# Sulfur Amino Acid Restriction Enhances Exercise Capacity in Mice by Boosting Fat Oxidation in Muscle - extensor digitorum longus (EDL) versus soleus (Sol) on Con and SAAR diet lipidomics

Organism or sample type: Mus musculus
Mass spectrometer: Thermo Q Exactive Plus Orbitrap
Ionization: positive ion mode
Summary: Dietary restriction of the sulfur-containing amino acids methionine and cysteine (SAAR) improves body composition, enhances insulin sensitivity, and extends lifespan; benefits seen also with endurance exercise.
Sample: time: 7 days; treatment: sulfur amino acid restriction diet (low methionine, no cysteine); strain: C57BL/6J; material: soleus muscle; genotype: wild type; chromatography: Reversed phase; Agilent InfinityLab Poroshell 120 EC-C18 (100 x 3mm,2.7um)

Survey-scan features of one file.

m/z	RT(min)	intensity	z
778.405	6.28	8.8e5	-
686.358	6.28	6.9e5	-
970.505	6.28	6.6e5	-
566.280	6.28	6.3e5	-
567.357	6.28	4.0e5	-
753.350	6.30	3.1e6	1
896.468	6.30	2.5e6	1
672.380	6.30	2.1e6	1
704.369	6.30	2.1e6	1
670.364	6.30	2.0e6	1
744.400	6.30	1.1e6	-
827.387	6.30	1.1e6	-
742.385	6.30	6.7e5	-
876.479	6.30	6.5e5	-
600.358	6.30	6.0e5	-
776.426	6.30	5.5e5	-
818.437	6.30	5.1e5	-
798.411	6.30	4.3e5	-
596.327	6.32	3.3e6	1
526.321	6.32	8.0e5	-
564.374	6.32	6.6e5	-
774.411	6.32	4.9e5	-
630.332	6.35	2.8e6	-
728.405	6.35	2.3e6	1
702.390	6.35	1.7e6	-
270.148	6.35	1.4e6	-
802.442	6.35	1.3e6	1
730.421	6.35	1.2e6	-
523.294	6.35	1.1e6	-
612.322	6.35	1.1e6	-
800.427	6.35	8.3e5	-
733.361	6.35	6.6e5	-
713.414	6.35	6.1e5	-
661.340	6.35	5.6e5	-
656.384	6.37	3.2e6	1
441.209	6.37	2.3e6	-
652.353	6.37	1.9e6	1
429.247	6.37	1.5e6	-
880.473	6.37	1.4e6	1
726.390	6.37	1.3e6	-
